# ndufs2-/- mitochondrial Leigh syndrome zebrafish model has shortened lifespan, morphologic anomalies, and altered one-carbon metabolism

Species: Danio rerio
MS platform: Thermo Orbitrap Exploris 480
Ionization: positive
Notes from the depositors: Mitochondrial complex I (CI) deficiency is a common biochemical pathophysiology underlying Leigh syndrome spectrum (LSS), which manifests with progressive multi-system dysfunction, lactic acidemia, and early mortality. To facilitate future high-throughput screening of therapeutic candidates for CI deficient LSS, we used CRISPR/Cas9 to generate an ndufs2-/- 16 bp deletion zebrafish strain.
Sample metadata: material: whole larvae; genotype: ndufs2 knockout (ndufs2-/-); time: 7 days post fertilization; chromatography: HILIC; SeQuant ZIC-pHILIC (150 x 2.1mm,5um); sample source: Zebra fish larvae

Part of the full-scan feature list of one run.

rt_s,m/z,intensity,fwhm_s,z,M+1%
81,300.202,7.7e6,12,1,10
81,192.160,7.0e6,4,-,-
81,525.376,2.9e6,30,-,-
84,239.150,9.2e6,11,1,13
84,256.176,3.0e6,11,1,12
84,189.124,2.0e6,11,-,-
87,524.372,1.0e7,30,-,-
87,114.092,4.6e6,7,-,-
87,522.357,3.0e6,30,1,29
87,568.341,2.5e6,33,-,-
87,510.357,2.1e6,23,1,29
89,496.341,3.9e7,23,1,25
89,195.123,1.1e7,9,1,8
90,193.163,8.0e6,14,1,7
90,174.149,5.6e6,14,1,12
90,181.026,5.0e6,9,-,-
92,208.155,5.0e6,13,-,-
93,550.342,1.2e7,16,1,27
96,192.160,8.2e7,16,1,0
96,482.325,2.8e7,17,1,23
96,417.338,1.1e7,17,1,28
96,341.306,2.2e6,17,1,19
96,282.280,2.0e6,19,1,21
97,454.294,1.7e7,13,1,21
97,438.299,4.4e6,16,1,22
97,279.171,2.5e6,6,-,-
97,151.097,1.9e6,6,-,-
97,526.294,1.9e6,20,-,-
99,245.187,6.8e6,6,-,-
99,231.171,5.7e6,4,-,-
99,162.113,4.7e6,4,-,-
99,206.139,3.2e6,6,-,-
99,275.197,3.2e6,4,-,-
99,332.219,2.4e6,4,-,-
99,124.087,2.2e6,6,-,-
99,89.071,2.1e6,6,-,-
99,314.234,2.0e6,7,-,-
99,288.218,1.8e6,6,-,-
100,247.167,4.3e6,9,1,13
100,399.327,3.9e6,17,-,-
100,470.385,3.6e6,17,-,-
100,209.158,3.1e6,6,-,-
100,286.202,2.3e6,6,-,-
102,836.546,7.1e6,50,1,53
102,526.315,4.5e6,11,1,23
106,260.186,2.1e6,14,1,13
127,114.066,5.4e6,80,-,-
127,171.150,2.3e6,159,-,-
132,170.129,3.1e6,76,-,-
150,788.618,5.5e6,33,1,52
150,246.171,4.0e6,32,-,-
150,786.603,3.5e6,10,-,-
150,84.510,2.7e6,30,-,-
150,746.571,2.5e6,14,-,-
155,786.603,3.4e6,14,-,-
156,176.092,1.8e6,56,-,-
159,114.066,5.2e6,36,-,-
163,246.171,4.1e6,36,-,-
165,210.134,2.7e6,62,1,9
173,792.556,7.8e6,56,-,-
173,786.603,3.6e6,14,-,-
179,134.082,6.5e6,27,1,6
179,788.618,6.2e6,29,-,-
179,118.087,2.9e6,116,-,-
179,746.571,2.7e6,74,-,-
180,112.112,2.7e6,60,-,-
183,212.096,6.4e6,60,-,-
183,786.603,3.2e6,13,-,-
183,180.088,2.2e6,54,-,-
187,134.082,6.8e6,13,-,-
190,122.081,4.4e6,7,1,5
195,180.088,1.8e6,16,-,-
196,210.134,2.5e6,46,-,-
199,118.087,2.5e6,11,-,-
199,171.150,1.9e6,56,-,-
205,112.112,2.6e6,24,-,-
206,122.081,3.7e6,23,-,-
206,786.603,3.3e6,14,-,-
207,118.087,2.6e6,11,-,-
210,170.129,6.2e6,7,-,-
213,114.066,4.4e6,20,-,-
216,170.129,7.7e6,13,-,-
216,786.603,2.9e6,23,-,-
216,735.575,2.1e6,30,-,-
222,222.063,3.4e6,10,1,9
222,122.081,3.1e6,31,-,-
223,246.171,3.4e6,36,-,-
223,118.087,2.5e6,20,-,-
226,268.105,2.5e6,11,-,-
227,170.129,8.0e6,14,-,-
227,212.096,5.2e6,24,-,-
230,806.571,1.0e7,27,-,-
230,758.571,4.9e6,23,-,-
230,798.543,2.3e6,134,-,-
236,786.603,1.9e6,11,-,-
237,268.105,4.1e6,31,1,12
237,240.073,2.0e6,41,1,7
239,246.171,3.8e6,20,-,-
240,170.129,6.7e6,6,-,-
243,114.066,3.5e6,23,-,-
